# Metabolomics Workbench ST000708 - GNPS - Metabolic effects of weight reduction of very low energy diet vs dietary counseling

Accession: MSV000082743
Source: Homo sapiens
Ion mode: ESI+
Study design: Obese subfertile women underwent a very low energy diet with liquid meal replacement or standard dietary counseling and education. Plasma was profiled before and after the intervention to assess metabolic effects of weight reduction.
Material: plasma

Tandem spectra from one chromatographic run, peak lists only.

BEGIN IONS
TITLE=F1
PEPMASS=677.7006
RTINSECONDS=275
95.0884 1
135.1186 1
137.1236 1
184.0716 4
206.2025 1
207.2151 1
254.2651 1
268.2632 2
303.2993 5
304.3062 4
305.3115 4
321.3152 7
322.3155 11
323.3184 5
338.3410 53
339.3451 100
340.3477 51
617.1825 12
618.1741 12
618.2121 4
659.4691 1
END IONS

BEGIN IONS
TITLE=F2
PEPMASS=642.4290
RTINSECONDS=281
57.0741 1
95.0872 3
105.0701 7
109.1040 2
111.0456 1
137.1345 1
141.0898 3
155.1075 2
239.2357 24
367.2848 3
369.2256 98
385.2949 75
453.3560 70
467.3705 78
487.3411 46
501.3235 2
505.3513 100
625.3068 4
625.4079 79
642.4329 67
END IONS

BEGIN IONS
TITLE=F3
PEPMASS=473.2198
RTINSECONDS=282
117.0103 2
147.0207 11
147.1173 4
159.0195 1
165.0307 5
210.9918 3
225.0646 1
229.0028 5
305.0345 5
361.0960 9
413.2596 1
417.1584 100
473.2181 49
END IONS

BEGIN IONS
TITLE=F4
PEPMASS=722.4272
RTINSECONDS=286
60.0829 1
100.1126 1
102.1284 23
279.1137 1
335.1753 1
433.1533 1
453.1221 1
509.1833 4
565.2482 3
621.3090 56
623.3184 1
720.1309 1
722.4257 100
END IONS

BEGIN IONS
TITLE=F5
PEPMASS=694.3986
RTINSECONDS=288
74.0984 6
223.0523 2
271.2054 1
279.1151 2
335.1786 2
433.1516 2
453.1224 3
509.1859 11
565.2460 7
579.5261 3
621.3093 100
694.3932 82
END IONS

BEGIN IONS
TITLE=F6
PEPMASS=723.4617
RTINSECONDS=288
102.1280 59
103.1316 10
454.1220 2
509.1827 3
510.1870 6
566.2485 4
566.2701 2
621.3094 17
622.3124 100
END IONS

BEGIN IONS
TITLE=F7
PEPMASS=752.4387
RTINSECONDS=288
86.0993 3
115.0908 1
132.1118 1
132.1385 68
132.1606 1
184.0711 1
567.4647 3
621.2886 3
621.3344 1
622.2906 2
643.2741 1
692.2429 1
720.2456 1
734.5182 2
752.4363 100
END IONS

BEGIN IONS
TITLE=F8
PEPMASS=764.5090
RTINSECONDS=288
143.1208 4
143.1541 2
184.0730 2
229.1437 2
509.1661 2
509.1952 3
565.2472 5
565.2773 2
579.4996 87
617.1754 3
621.3129 40
622.3179 2
623.5068 4
648.5311 2
663.3121 7
663.3392 2
704.2900 3
704.3126 3
746.4600 4
746.5005 20
746.5632 2
764.5045 100
END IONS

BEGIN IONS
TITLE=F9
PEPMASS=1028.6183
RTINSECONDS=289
335.1727 1
391.2838 2
509.1846 5
565.2448 7
621.3077 100
638.3356 37
1028.6084 15
END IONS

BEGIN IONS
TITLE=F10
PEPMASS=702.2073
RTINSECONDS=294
184.0732 17
207.0284 3
223.0626 12
266.9966 10
281.0502 16
297.0818 7
341.0167 21
355.0698 47
369.2270 16
371.1004 43
429.0898 28
445.1184 29
453.3570 9
463.1274 4
467.3701 10
625.4654 5
644.2762 4
667.1746 7
667.5150 3
685.1750 10
700.3023 5
702.2110 100
END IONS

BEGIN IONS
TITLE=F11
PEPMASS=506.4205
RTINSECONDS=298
88.1135 77
102.1303 5
116.1068 1
116.1432 11
341.0096 2
386.3024 2
489.2259 1
489.3414 4
506.4147 100
END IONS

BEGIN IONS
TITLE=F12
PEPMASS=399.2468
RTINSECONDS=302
95.0923 3
107.0846 4
117.0717 1
129.0531 2
174.9386 4
180.9799 4
199.0686 19
199.0842 12
199.1444 3
213.1278 4
227.1378 10
255.1960 13
256.9663 60
299.1483 5
299.1649 21
338.9698 100
339.0115 11
354.3667 6
355.0864 2
364.3672 2
381.3218 8
END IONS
